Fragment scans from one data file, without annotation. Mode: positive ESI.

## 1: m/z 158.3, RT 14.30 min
131.9   436 / 114.9   513 / 113.9   10000 / 112.9   6650 / 111.9   3257 / 98.8   640 / 74.9   888 / 73.9   1575

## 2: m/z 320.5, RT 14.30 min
312.0   1079 / 304.2   1377 / 303.0   7476 / 302.1   2668 / 301.1   2812 / 275.1   588 / 261.0   2100 / 260.0   586 / 259.1   451 / 245.9   807 / 204.0   1433 / 201.1   448 / 191.9   10000 / 191.0   1548 / 189.9   6255 / 188.1   1277 / 158.8   1638 / 139.9   3323

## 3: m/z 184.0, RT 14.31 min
174.5   4170 / 173.9   807 / 172.1   2610 / 171.3   2162 / 166.9   893 / 166.0   8330 / 164.9   10000 / 162.7   1322 / 160.5   1365 / 156.0   1110 / 155.1   955 / 140.0   1099 / 138.0   2024 / 124.9   5215 / 122.9   835 / 112.0   696 / 104.1   1009 / 96.9   709

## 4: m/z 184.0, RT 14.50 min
174.5   4441 / 174.0   1288 / 172.1   881 / 171.3   3320 / 165.9   8989 / 164.9   10000 / 160.4   1152 / 155.9   839 / 154.9   1884 / 153.0   894 / 140.0   1000 / 138.8   737 / 137.9   3965 / 137.0   1030 / 124.9   6338 / 122.9   750 / 103.9   1440 / 89.0   742

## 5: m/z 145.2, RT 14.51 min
135.2   878 / 128.9   2595 / 127.9   3201 / 126.8   1266 / 126.0   3479 / 118.1   901 / 117.0   969 / 114.9   705 / 103.9   1281 / 102.0   2605 / 100.8   2117 / 100.0   1499 / 98.9   1967 / 97.9   10000 / 87.0   1794 / 86.0   724 / 83.9   1787 / 60.0   1284

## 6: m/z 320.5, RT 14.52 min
312.1   983 / 304.1   1581 / 303.0   9014 / 302.1   3804 / 301.1   5625 / 275.2   898 / 261.0   1892 / 260.1   654 / 259.1   570 / 245.9   640 / 204.0   2034 / 201.1   947 / 192.0   10000 / 191.0   2583 / 189.9   6685 / 187.9   1254 / 158.8   1527 / 139.9   2109

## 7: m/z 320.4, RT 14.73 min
312.1   1144 / 304.0   1743 / 303.0   8184 / 302.1   3813 / 301.1   7949 / 275.1   969 / 261.9   748 / 261.1   1835 / 259.1   608 / 245.9   648 / 204.0   2600 / 192.0   10000 / 191.0   3389 / 190.0   6968 / 188.0   1404 / 170.0   1032 / 158.9   1525 / 140.0   1064

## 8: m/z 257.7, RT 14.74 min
243.0   1552 / 240.0   679 / 239.0   351 / 213.0   396 / 210.0   1030 / 198.0   331 / 140.0   10000

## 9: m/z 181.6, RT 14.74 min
169.2   1525 / 164.9   10000 / 164.0   4165 / 163.0   3320 / 160.6   5835 / 155.0   748 / 154.0   1721 / 153.0   4783 / 139.9   818 / 137.9   1174 / 136.9   788 / 136.0   4583 / 124.9   1823 / 122.9   1101 / 121.9   634 / 118.9   1819 / 112.7   820 / 95.9   779

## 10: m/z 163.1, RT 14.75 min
147.7   617 / 146.8   457 / 146.0   3154 / 145.0   3997 / 140.9   537 / 136.0   10000 / 135.0   6885 / 134.0   362 / 133.1   771 / 122.0   1768 / 121.0   2566 / 115.0   323 / 107.7   540 / 107.0   616 / 104.9   372

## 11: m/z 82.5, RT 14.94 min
78.7   6362 / 70.4   561 / 69.8   10000 / 60.9   3152

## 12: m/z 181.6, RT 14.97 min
171.9   709 / 169.3   1737 / 164.9   10000 / 164.0   3650 / 162.9   2852 / 161.1   938 / 160.4   5068 / 154.9   639 / 154.0   1925 / 153.0   5122 / 151.9   672 / 140.0   580 / 136.0   3728 / 124.9   1368 / 122.9   1135 / 118.9   1307 / 112.7   742 / 95.9   665

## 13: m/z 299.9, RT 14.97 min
283.1   308 / 282.1   1453 / 281.0   10000 / 276.1   758 / 271.0   868 / 254.9   561 / 210.9   422 / 169.9   3127 / 167.9   6167

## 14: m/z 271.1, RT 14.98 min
271.3   4497 / 254.1   836 / 253.1   9390 / 251.8   1797 / 244.1   1522 / 241.4   2583 / 226.0   438 / 224.9   10000 / 217.1   1506 / 209.2   2793 / 208.6   4653 / 197.0   1959 / 152.1   2283 / 151.0   5176 / 134.0   2510

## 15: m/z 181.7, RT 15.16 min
172.8   671 / 169.6   1504 / 165.0   10000 / 164.0   4011 / 163.0   2452 / 160.5   1674 / 154.0   878 / 153.0   3660 / 139.9   521 / 139.0   465 / 137.9   686 / 137.0   953 / 135.9   4270 / 124.9   1234 / 123.0   518 / 119.0   1410 / 112.8   566 / 95.9   749

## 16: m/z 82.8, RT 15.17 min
78.8   5078 / 71.9   429 / 70.4   2866 / 69.8   10000 / 61.0   3711 / 54.9   2527

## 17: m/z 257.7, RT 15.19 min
243.0   2294 / 240.0   774 / 239.0   527 / 212.9   377 / 210.0   1277 / 198.0   413 / 166.8   338 / 140.0   10000

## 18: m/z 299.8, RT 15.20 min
282.0   1323 / 281.0   10000 / 276.0   483 / 270.9   528 / 255.0   460 / 210.9   320 / 169.9   3037 / 167.9   6338

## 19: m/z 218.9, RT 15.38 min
210.0   422 / 202.2   439 / 201.0   7974 / 200.0   5005 / 199.2   434 / 183.0   428 / 176.1   1588 / 175.1   10000 / 162.2   632 / 159.9   465 / 158.9   1213 / 150.8   724 / 145.9   762 / 129.1   1000 / 119.0   6064 / 117.9   2162 / 101.9   1368 / 89.9   894

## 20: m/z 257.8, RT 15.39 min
243.0   2087 / 241.0   515 / 240.1   1234 / 239.0   429 / 222.1   360 / 213.0   347 / 210.0   1526 / 197.9   363 / 140.9   546 / 139.9   10000

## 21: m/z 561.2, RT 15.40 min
545.0   3042 / 544.0   2327 / 543.1   6763 / 542.2   10000 / 530.3   2191 / 524.3   1630 / 516.1   2472 / 500.1   1599 / 445.3   2465 / 444.2   1547 / 433.1   2015 / 432.3   1830 / 431.1   6577 / 377.1   2012 / 375.1   2335 / 361.1   1744 / 346.0   3413 / 319.2   1926

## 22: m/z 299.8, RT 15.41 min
282.0   2236 / 281.0   10000 / 276.1   580 / 271.0   888 / 255.0   618 / 211.0   360 / 169.9   3191 / 168.9   309 / 167.9   7065

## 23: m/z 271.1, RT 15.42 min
270.9   1608 / 255.1   516 / 254.1   1775 / 253.0   4021 / 246.1   1936 / 243.3   2717 / 238.0   1092 / 230.0   557 / 225.9   2305 / 225.1   10000 / 197.0   990 / 183.2   2440 / 177.0   525 / 150.9   312 / 144.8   464

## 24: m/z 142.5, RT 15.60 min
134.5   725 / 125.0   358 / 123.9   402 / 100.9   2294 / 96.9   10000 / 95.9   1517 / 74.9   1320 / 73.9   1328

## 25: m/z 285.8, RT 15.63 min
275.9   552 / 269.1   1766 / 268.1   4443 / 267.1   10000 / 257.1   1292 / 254.9   795 / 251.0   648 / 241.0   529 / 240.0   434 / 239.1   681 / 226.0   616 / 225.0   517 / 208.1   807 / 189.0   410 / 169.9   410 / 167.9   4731 / 166.1   632 / 155.9   2073

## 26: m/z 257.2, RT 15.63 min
247.3   323 / 243.1   1161 / 241.1   431 / 240.1   3845 / 234.9   575 / 227.7   854 / 223.4   453 / 213.2   1782 / 212.2   10000 / 211.3   443 / 198.9   432 / 175.2   425 / 137.9   586 / 128.0   1356 / 124.2   391 / 120.2   1628 / 110.9   1124 / 110.0   2561

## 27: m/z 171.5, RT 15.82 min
162.2   1100 / 159.9   754 / 158.9   914 / 157.2   370 / 156.2   369 / 154.0   1466 / 152.9   10000 / 143.0   753 / 134.9   484 / 128.9   443 / 125.9   641 / 124.9   918 / 113.0   537 / 112.1   319 / 111.0   538 / 85.9   663 / 84.8   3318

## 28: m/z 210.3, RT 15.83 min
193.0   4229 / 192.0   8262 / 190.9   1530 / 183.0   2037 / 181.9   3335 / 181.0   10000 / 169.0   1605 / 167.0   613 / 165.9   3833 / 165.0   609 / 164.0   2064 / 152.9   710 / 135.9   927 / 124.9   1288 / 123.0   507 / 109.9   450 / 83.9   787 / 69.9   649

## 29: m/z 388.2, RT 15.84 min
371.1   688 / 370.1   2240 / 369.2   917 / 345.1   323 / 344.0   1263 / 343.0   356 / 327.9   1587 / 298.0   883 / 273.1   531 / 271.2   1248 / 270.1   1685 / 268.1   345 / 207.9   10000 / 118.0   904

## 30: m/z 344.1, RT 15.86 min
341.9   5884 / 341.1   3252 / 327.9   2842 / 326.9   6943 / 325.9   5283 / 324.1   1670 / 314.0   1570 / 310.1   7852 / 309.0   10000 / 308.0   5391 / 301.0   1158 / 294.0   3672 / 293.2   1338 / 243.0   1240 / 230.8   1317 / 230.0   1074 / 215.2   2136 / 197.1   2209

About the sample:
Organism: Streptomyces roseosporus
Instrument: LTQ FT
Preparation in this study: Colonies on agar analysed directly by nanoDESI-MS on an LTQ FT instrument, polar extraction solvent, sampled at days 2, 3 and 4.
Sample: medium: agar medium; material: colony on agar; treatment: actinobacterial signaling metabolite (HYM); time: day 4; extract: polar; method: nanoDESI-MS, LTQ FT
Data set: Streptomyces roseosporus vs. bacterial signaling metabolite
